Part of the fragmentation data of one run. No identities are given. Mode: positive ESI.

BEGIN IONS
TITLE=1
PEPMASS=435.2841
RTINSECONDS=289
102.0908 17
139.0262 17
139.0520 49
149.1369 17
189.1328 17
251.1362 20
280.2193 18
323.1456 17
381.2261 18
408.1695 20
414.2593 17
433.1516 17
433.2567 50
435.2863 100
END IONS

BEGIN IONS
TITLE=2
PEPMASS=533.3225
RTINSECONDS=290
97.0654 70
175.0964 88
189.1086 100
217.1442 58
227.1262 86
280.2826 54
309.1737 59
316.2833 63
345.2214 95
355.2081 97
373.2174 68
497.3145 74
498.3169 54
515.3187 91
END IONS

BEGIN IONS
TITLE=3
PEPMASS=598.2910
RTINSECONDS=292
99.0435 29
156.0917 28
171.0982 29
211.0949 40
379.1766 44
397.2287 56
409.1812 100
437.2097 44
438.2196 48
581.3170 29
595.2894 39
595.3400 70
596.3195 32
598.2941 64
END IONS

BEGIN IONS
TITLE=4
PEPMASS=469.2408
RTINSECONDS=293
123.0452 5
165.1005 6
177.1765 8
211.0838 9
225.1079 12
227.1296 10
259.1335 7
267.1217 6
281.1375 6
290.1405 7
413.7578 6
433.2935 7
467.2620 15
469.2404 100
END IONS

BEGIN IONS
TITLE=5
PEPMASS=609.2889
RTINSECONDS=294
99.0455 15
107.0783 13
133.0672 19
137.0641 17
140.1142 13
189.1086 26
223.1288 13
353.2619 21
421.1819 23
539.3256 14
607.3212 42
607.3525 23
607.4120 13
609.2937 100
END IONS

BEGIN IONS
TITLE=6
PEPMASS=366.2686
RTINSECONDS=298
109.1001 19
110.0720 41
111.1197 19
147.1206 18
156.0753 26
165.0954 18
212.1277 15
213.1117 16
218.0709 25
229.0666 16
285.1485 15
292.1147 16
348.2530 38
366.2708 100
END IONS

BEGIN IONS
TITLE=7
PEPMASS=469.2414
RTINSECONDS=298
99.0474 27
119.0901 29
156.0718 27
166.0512 33
181.1294 28
227.1373 33
287.0787 27
334.2082 26
421.2256 28
425.2124 26
452.3220 31
466.2520 34
467.2618 90
469.2410 100
END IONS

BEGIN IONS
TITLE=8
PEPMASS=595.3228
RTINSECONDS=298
153.0907 38
171.1191 36
183.1012 36
193.1170 55
209.0847 52
224.1472 38
338.2213 36
361.2112 38
387.2071 36
408.2052 45
409.2237 41
579.2955 54
593.3218 100
593.3742 57
END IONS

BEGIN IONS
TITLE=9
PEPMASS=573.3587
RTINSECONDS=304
125.0940 51
143.1093 44
153.0905 37
161.0921 32
227.1281 47
245.1384 100
246.1434 31
291.1596 31
293.2102 40
309.2403 31
385.2234 31
439.2575 32
455.2676 37
537.3043 37
END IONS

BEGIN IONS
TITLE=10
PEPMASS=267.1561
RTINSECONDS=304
139.0786 15
141.1104 20
156.0616 21
192.1051 24
215.1425 21
223.2592 17
225.1468 23
249.1492 22
249.1740 24
251.1552 19
251.2046 17
261.0568 17
265.2370 17
267.1554 100
END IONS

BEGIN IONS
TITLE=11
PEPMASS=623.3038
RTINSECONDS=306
228.1192 11
353.2313 9
367.2270 9
377.2357 10
392.2308 9
407.2069 9
435.2063 18
435.2367 9
437.2249 11
487.2875 9
620.3459 10
620.3890 10
621.3333 19
623.3018 100
END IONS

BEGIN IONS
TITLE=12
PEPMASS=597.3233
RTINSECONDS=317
99.0451 18
178.1340 13
179.1455 14
251.1232 14
305.1733 20
328.1222 15
354.2173 14
385.2097 13
407.2037 20
409.2167 14
494.2569 13
595.3047 17
595.3652 20
597.3249 100
END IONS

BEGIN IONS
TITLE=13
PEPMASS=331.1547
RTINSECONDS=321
105.0354 28
148.9874 100
149.0602 78
150.9923 18
155.1350 19
161.0933 22
173.0860 19
173.1122 21
193.1277 19
198.1555 18
239.0991 20
268.2652 41
289.2350 31
329.2603 19
END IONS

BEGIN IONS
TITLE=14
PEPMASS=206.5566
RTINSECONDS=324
105.0336 100
106.0363 38
160.9873 21
161.0691 22
179.0005 27
179.9461 21
186.0478 38
189.0834 18
197.0081 20
197.1333 16
198.0263 19
END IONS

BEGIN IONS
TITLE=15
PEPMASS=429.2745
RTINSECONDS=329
105.0720 42
111.0794 40
133.0649 100
168.0815 41
199.1319 41
231.1351 48
255.0930 42
268.1701 40
269.1885 48
281.1564 38
341.2447 48
374.1970 38
391.7923 40
397.0883 45
END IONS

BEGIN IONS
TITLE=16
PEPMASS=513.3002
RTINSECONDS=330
107.0883 9
155.1076 9
233.1105 9
293.2006 13
321.1687 12
345.0224 9
371.2407 10
467.2628 43
468.2620 19
474.2746 11
497.2732 9
510.2525 9
511.3462 10
513.3026 100
END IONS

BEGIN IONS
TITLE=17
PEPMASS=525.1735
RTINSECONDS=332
141.0562 6
175.1096 7
227.1292 7
231.1298 7
245.1606 7
350.1655 6
392.7047 8
403.1444 7
445.2974 6
473.3958 6
489.3564 7
522.3046 9
523.3247 8
525.1718 100
END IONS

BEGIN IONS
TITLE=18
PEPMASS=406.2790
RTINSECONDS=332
95.0494 24
143.1143 24
149.0958 25
181.0865 23
197.1283 26
198.0716 22
198.1501 23
201.1515 30
209.1272 29
245.1391 22
273.1694 24
291.1895 24
317.1599 30
371.2421 100
END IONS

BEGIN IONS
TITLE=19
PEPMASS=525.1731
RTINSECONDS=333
97.0714 5
127.0744 5
181.1244 5
193.1528 4
227.0724 4
233.1413 5
249.1271 4
267.1640 4
321.2336 4
360.2693 6
383.1459 5
522.3096 5
523.3116 7
525.1777 100
END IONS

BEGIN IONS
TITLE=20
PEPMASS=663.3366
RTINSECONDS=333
182.1330 14
221.1310 13
260.2147 16
407.2411 14
409.3054 17
437.2153 14
475.2274 19
477.2366 17
643.4067 15
661.3041 14
661.3425 16
661.3909 18
661.4452 15
663.3350 100
END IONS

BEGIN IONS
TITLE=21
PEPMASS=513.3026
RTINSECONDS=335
185.0823 19
194.1031 18
234.2858 17
253.1538 17
267.1931 17
298.0425 18
388.0101 21
399.2427 21
447.1940 18
467.2634 100
468.2692 20
498.4995 17
511.3274 17
513.3038 84
END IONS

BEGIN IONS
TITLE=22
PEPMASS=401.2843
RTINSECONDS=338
123.1090 20
172.9419 21
189.1137 23
235.1737 21
240.1503 19
241.1574 22
263.1589 21
288.2638 23
301.1931 21
338.2097 21
355.1952 19
376.2152 23
382.2262 20
401.2885 100
END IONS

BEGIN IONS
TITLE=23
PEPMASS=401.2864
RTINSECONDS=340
93.1022 12
97.1046 12
109.1029 14
157.1207 12
165.0899 12
230.0800 12
254.1369 13
256.1250 15
269.1759 12
283.0835 12
324.2205 15
338.7335 14
373.2159 12
401.2868 100
END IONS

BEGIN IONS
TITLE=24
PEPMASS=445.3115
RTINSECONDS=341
95.0901 15
99.0414 15
137.0943 12
157.1258 15
257.1590 13
285.1012 13
287.2101 13
312.1787 14
317.1775 12
374.2289 12
381.3315 13
437.6941 15
442.3539 21
445.3159 100
END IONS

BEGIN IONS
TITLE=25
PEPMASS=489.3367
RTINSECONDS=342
97.1008 22
105.0742 26
119.0878 25
137.0989 23
139.1115 21
221.0746 39
227.1294 23
294.2181 31
313.2134 31
427.3523 21
455.3505 22
487.3151 26
487.3579 31
489.3385 100
END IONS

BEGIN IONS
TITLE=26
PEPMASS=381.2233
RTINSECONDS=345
147.1134 7
173.1257 8
177.1155 7
211.0878 7
227.1057 8
239.1463 7
275.2450 7
285.0880 9
299.1512 8
313.1757 7
324.1853 8
347.2502 7
379.2539 12
381.2254 100
END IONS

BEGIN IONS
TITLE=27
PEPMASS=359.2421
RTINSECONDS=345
87.0605 19
99.0812 19
109.1032 22
125.0944 66
127.0715 21
189.1079 49
217.1454 100
218.1467 46
225.0964 25
255.0622 23
271.2191 21
341.2580 21
357.2633 48
359.2424 65
END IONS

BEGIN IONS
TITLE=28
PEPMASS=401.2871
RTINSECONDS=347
89.0618 9
110.0745 8
127.1162 8
133.0991 10
183.0990 8
233.1837 8
239.2346 12
293.1839 10
296.2936 100
297.2973 34
298.3108 11
399.3278 13
399.3574 24
401.2871 15
END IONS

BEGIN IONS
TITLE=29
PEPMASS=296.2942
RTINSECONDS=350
95.0512 11
97.1047 10
107.0843 11
135.1240 12
135.1425 10
145.0984 11
165.1285 10
183.1342 10
250.1874 10
253.1476 10
277.2133 11
278.2196 19
279.2403 11
296.2955 100
END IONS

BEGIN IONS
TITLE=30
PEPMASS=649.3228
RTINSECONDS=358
131.0851 11
133.0832 11
168.0924 11
196.0337 11
213.1221 11
297.2364 22
361.2301 15
395.2464 14
455.3170 16
502.2378 13
529.3668 20
530.3831 18
647.4105 11
649.3198 100
END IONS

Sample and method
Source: Homo sapiens
Acquired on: maXis
Time: Week 9
Material: skin swab, upper back
Clinical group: healthy
Method: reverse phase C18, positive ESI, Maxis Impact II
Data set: Lululemon clothes study
Tags: clothes, beauty
